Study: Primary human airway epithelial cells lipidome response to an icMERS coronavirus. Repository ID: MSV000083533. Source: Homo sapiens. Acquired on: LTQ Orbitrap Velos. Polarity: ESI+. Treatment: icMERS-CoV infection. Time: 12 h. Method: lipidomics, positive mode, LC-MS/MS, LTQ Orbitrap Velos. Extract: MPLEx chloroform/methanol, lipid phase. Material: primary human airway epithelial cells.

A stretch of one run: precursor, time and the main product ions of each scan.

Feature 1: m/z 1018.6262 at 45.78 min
856.733 999
857.741 240

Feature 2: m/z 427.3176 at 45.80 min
143.040 95
185.130 54
217.161 240
269.180 175
287.225 48
307.257 999
315.237 108
408.423 56
409.357 189
410.399 45

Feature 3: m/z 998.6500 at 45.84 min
414.178 98
493.568 127
501.428 111
870.848 94
878.729 104
922.958 132
940.746 158
954.881 115
955.745 118
980.809 999

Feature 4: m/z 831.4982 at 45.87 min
283.004 999
549.554 399
571.559 374
589.560 54

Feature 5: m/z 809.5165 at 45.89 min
445.240 297
471.250 165
473.422 291
475.262 166
483.389 246
499.322 164
501.394 359
749.734 182
750.696 999
791.627 557

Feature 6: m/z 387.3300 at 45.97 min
95.074 87
97.123 72
105.111 301
137.156 72
201.168 85
217.195 104
249.288 253
267.248 999
283.250 65
369.326 465

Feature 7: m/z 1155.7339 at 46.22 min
441.266 394
666.773 999
711.811 338
747.829 745
781.031 873
817.620 315
853.516 355
927.752 427
943.810 772
1095.837 565

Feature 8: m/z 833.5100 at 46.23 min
283.073 999
284.052 402
285.076 356
355.149 114
549.614 114
550.611 160
551.615 438
572.762 170
573.587 433
815.816 173

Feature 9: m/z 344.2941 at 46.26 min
224.177 40
240.268 40
254.297 999
255.308 42
326.295 242
327.216 354
329.408 50

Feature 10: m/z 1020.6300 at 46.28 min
856.886 191
857.719 850
858.733 999
859.804 135
1002.861 67

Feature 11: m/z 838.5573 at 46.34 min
208.001 390
524.661 524
631.688 741
653.693 984
723.734 918
751.648 773
778.865 333
779.709 604
820.693 999
821.718 516

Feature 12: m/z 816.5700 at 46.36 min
184.035 62
264.253 236
474.540 265
492.553 325
631.671 999
654.734 48
798.639 73
799.771 40

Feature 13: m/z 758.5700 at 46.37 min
184.067 999
281.062 196
355.170 50
429.121 120
503.169 236
573.645 372
617.727 83
699.624 57
740.574 104
741.562 53

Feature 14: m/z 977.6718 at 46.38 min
97.028 40
127.039 31
236.237 49
252.269 131
253.272 48
264.269 999
265.272 396
282.279 134
283.282 51

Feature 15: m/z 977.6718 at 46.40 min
264.265 684
265.275 235
474.535 586
475.524 411
492.528 999
493.537 634
654.611 143
655.650 125
816.739 404
817.718 485

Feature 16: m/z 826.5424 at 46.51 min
339.347 167
549.584 268
625.281 230
697.787 182
726.938 288
741.807 183
748.487 199
767.632 435
768.746 261
808.762 999

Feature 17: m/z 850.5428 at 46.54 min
301.039 346
589.580 302
590.778 323
665.504 258
763.109 350
763.736 999
788.775 259
791.725 360
792.608 606
833.050 646

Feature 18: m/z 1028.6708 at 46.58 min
524.632 141
542.672 999
614.867 48
671.381 66
704.715 335
866.837 331
878.836 53
995.163 51
1011.170 96
1019.506 52

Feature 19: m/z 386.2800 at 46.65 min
109.046 43
239.292 43
268.327 72
273.309 51
328.355 40
338.368 46
358.418 56
367.393 681
368.364 999
369.269 400

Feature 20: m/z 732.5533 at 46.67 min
184.083 999
547.657 152
591.623 209
714.668 118
715.612 66

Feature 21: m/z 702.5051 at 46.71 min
184.019 999
315.339 52
339.394 38
364.302 147
503.485 60
540.695 165
622.333 47
639.447 45
684.662 156
685.545 120

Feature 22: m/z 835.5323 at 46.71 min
146.982 147
184.073 471
283.019 193
285.024 265
455.187 261
473.196 262
481.201 397
499.216 152
652.598 580
748.494 999

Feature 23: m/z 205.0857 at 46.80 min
109.118 74
135.175 95
145.136 50
149.075 999
160.116 38
161.197 32
164.144 175
177.084 95
187.229 327
203.208 39

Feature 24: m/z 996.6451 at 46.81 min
762.814 155
853.767 103
863.756 95
895.575 126
911.867 95
938.795 131
952.809 136
978.000 109
978.750 999
979.750 98

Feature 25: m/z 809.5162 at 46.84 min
449.230 209
471.265 180
473.350 120
479.325 174
497.227 742
626.691 207
724.719 134
749.611 160
750.629 999
791.633 436

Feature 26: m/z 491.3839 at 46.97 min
431.469 130
433.437 109
435.341 96
445.440 110
455.461 89
461.561 51
472.669 62
473.483 999
474.351 97
482.962 48

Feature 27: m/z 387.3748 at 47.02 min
387.181 5
387.205 5
387.228 6
387.282 37
387.375 999
387.458 7

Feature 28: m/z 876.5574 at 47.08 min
337.410 398
339.357 399
616.650 364
690.672 234
691.860 469
791.685 292
800.711 240
818.773 608
858.831 999
859.914 627

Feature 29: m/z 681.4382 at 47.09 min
117.070 37
184.073 999
185.076 112

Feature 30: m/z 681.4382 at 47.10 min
184.087 425
185.079 166
621.595 257
622.813 247
623.668 458
625.575 295
636.740 153
662.592 239
663.686 999
664.647 328
